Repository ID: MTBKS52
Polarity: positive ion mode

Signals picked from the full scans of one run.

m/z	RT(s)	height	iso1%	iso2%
151.036	42	1.4e2	-	-
269.940	42	1.0e2	-	-
110.001	43	8.3e2	-	-
223.979	43	6.5e2	-	-
640.829	43	5.6e2	-	-
182.956	43	5.4e2	-	-
638.831	43	4.5e2	-	-
641.826	43	4.3e2	-	-
200.967	43	4.2e2	-	-
639.832	43	4.2e2	-	-
669.783	43	3.8e2	-	-
213.908	43	3.6e2	-	-
382.905	43	3.1e2	-	-
642.824	43	3.1e2	-	-
670.785	43	2.8e2	-	-
225.980	43	2.7e2	-	-
413.858	43	2.5e2	-	-
383.908	43	1.9e2	-	-
114.991	43	1.7e2	-	-
128.023	43	1.6e2	-	-
415.854	43	1.5e2	-	-
201.970	43	1.5e2	-	-
410.899	43	1.3e2	-	-
612.837	43	1.1e2	-	-
702.737	43	1.1e2	55	39
444.802	43	1.1e2	-	-
613.832	43	1.1e2	-	-
526.858	43	1.0e2	-	-
112.008	43	3.8e2	-	-
671.781	43	3.4e2	65	41
254.932	43	3.3e2	30	23
224.983	43	2.5e2	-	-
268.937	43	2.1e2	-	-
643.813	43	2.0e2	-	-
184.957	43	2.0e2	-	-
183.959	43	2.0e2	-	-
202.965	43	1.6e2	-	-
414.858	43	1.3e2	-	-
700.741	43	1.3e2	-	-
701.740	43	9.4e1	-	-
111.012	44	3.6e2	-	-
140.962	44	3.2e2	-	-
384.903	44	2.1e2	-	-
183.962	44	1.8e2	-	-
112.971	44	1.3e2	-	-
214.908	44	9.3e1	-	-
231.919	44	1.3e2	-	-
270.935	44	1.0e2	-	-
320.847	46	1.1e3	-	-
322.849	46	4.5e2	-	-
426.797	46	1.4e2	-	-
274.862	47	6.3e2	-	-
526.719	47	2.7e2	-	-
442.767	47	2.7e2	-	-
190.908	47	2.4e2	-	-
510.747	47	2.0e2	-	-
380.745	47	2.7e2	-	-
364.772	47	2.5e2	-	-
616.628	47	2.4e2	-	-
600.655	47	1.8e2	-	-
276.860	47	1.6e2	-	-
784.528	47	1.5e2	-	-
702.578	47	1.4e2	-	-
528.713	47	1.4e2	-	-
800.514	47	1.0e2	-	-
770.550	47	1.0e2	-	-
602.660	47	9.7e1	-	-
444.768	47	9.6e1	-	-
290.833	48	2.3e3	-	-
206.876	48	1.6e3	-	-
122.925	48	1.1e3	-	-
292.833	48	8.0e2	-	-
208.880	48	4.9e2	-	-
542.691	48	3.0e2	-	-
124.925	48	2.1e2	-	-
632.600	48	1.7e2	-	-
460.737	48	1.3e2	-	-
774.528	48	1.1e2	-	-
792.491	48	1.0e2	-	-
208.966	49	9.4e2	-	-
185.029	50	5.8e2	-	-
171.015	50	3.2e2	-	-
222.023	50	2.1e2	-	-
105.114	50	1.3e2	-	-
340.784	50	1.3e2	-	-
166.914	50	1.0e2	-	-
296.052	50	1.3e2	-	-
258.100	51	1.9e2	-	-
148.057	51	5.5e2	12	-
102.059	51	1.6e2	-	-
130.049	52	4.4e2	-	-
147.075	52	3.5e2	-	-
215.011	52	2.6e2	-	-
104.073	52	2.1e2	-	-
219.021	52	2.5e2	-	-
203.047	52	1.4e2	-	-
456.091	53	2.2e2	-	-
457.081	53	1.9e2	-	-
293.047	54	9.9e2	-	-
116.070	55	4.6e2	-	-
489.155	55	2.3e2	-	-
247.033	55	2.2e2	-	-
490.142	55	3.2e2	-	-
148.061	55	3.0e2	-	-
707.159	55	2.3e2	-	-
161.092	55	1.6e2	-	-
505.144	55	1.2e2	-	-
543.089	56	8.3e2	23	16
276.105	56	4.8e2	-	-
349.053	56	2.4e2	-	-
343.107	56	2.1e2	-	-
127.041	56	1.9e2	-	-
527.120	56	1.6e2	-	-
503.172	56	1.6e2	31	-
514.087	56	1.2e2	-	-
476.131	56	1.1e2	-	-
706.126	56	1.0e2	-	-
382.054	56	1.2e3	-	-
365.080	56	1.2e3	-	-
723.133	56	4.5e2	31	-
366.087	56	2.2e2	-	-
384.054	56	1.6e2	-	-
643.122	56	1.5e2	-	-
613.115	57	1.1e2	-	-
460.171	57	2.3e2	25	-
277.022	57	2.2e2	-	-
859.041	57	9.9e1	39	30
229.147	57	9.5e1	-	-
118.088	58	2.5e2	-	-
242.979	59	6.5e2	-	-
516.970	59	1.4e2	-	-
227.009	59	1.4e2	-	-
623.013	59	1.3e2	-	-
280.934	59	1.3e2	-	-
365.088	68	1.5e2	-	-
484.081	79	2.6e2	-	-
118.088	79	2.6e2	9	-
348.046	80	1.3e3	-	-
349.056	80	2.5e2	-	-
364.046	80	1.4e2	-	-
277.017	80	1.4e2	-	-
161.091	80	1.1e2	-	-
146.093	80	1.0e2	-	-
150.058	86	1.7e2	12	-
133.034	86	1.2e2	-	-
348.055	87	9.4e1	-	-
227.010	89	1.2e2	-	-
462.946	89	1.0e2	-	-
242.982	89	3.0e2	-	-
169.010	89	2.5e2	14	-
113.026	89	9.9e1	-	-
393.958	90	3.2e2	17	-
437.944	90	2.9e2	-	-
139.003	90	2.8e2	9	-
111.011	90	1.1e2	-	-
129.019	91	2.8e2	-	-
438.953	91	2.5e2	-	-
215.010	91	1.1e2	-	-
337.072	91	3.0e2	22	-
673.122	91	9.7e1	29	-
123.046	106	2.5e2	-	-
322.065	108	4.7e2	29	-
514.093	108	1.1e2	26	-
323.066	108	1.0e2	-	-
643.116	109	3.1e2	30	-
330.046	109	1.3e2	-	-
332.118	109	1.8e2	22	-
330.041	109	1.4e2	-	-
307.064	112	3.9e2	34	-
101.027	112	2.0e2	-	-
183.081	112	9.5e1	-	-
182.074	113	6.3e2	-	-
613.110	113	5.1e2	25	19
165.051	113	4.2e2	16	-
136.076	113	2.5e2	9	-
101.026	113	1.9e2	-	-
308.066	113	1.3e2	-	-
346.038	113	1.6e2	-	-
407.976	113	1.5e2	-	-
484.089	114	1.1e2	-	-
348.052	117	3.2e2	-	-
132.100	117	4.2e2	-	-
269.097	119	5.2e2	16	-
136.061	119	4.3e2	12	-
132.098	122	6.1e2	-	-
284.087	122	1.3e2	-	-
152.056	123	2.0e2	-	-
346.095	126	2.3e2	-	-
334.142	127	1.3e2	-	-
229.145	129	1.0e2	-	-
261.134	130	1.1e2	-	-
160.075	136	1.7e2	-	-
538.092	138	1.0e2	-	-
247.121	147	1.0e2	-	-
120.076	153	7.3e2	-	-
167.090	153	2.1e2	-	-
121.086	153	1.7e2	-	-
131.051	153	9.7e1	-	-
384.092	158	1.6e2	-	-
404.124	162	1.6e2	-	-
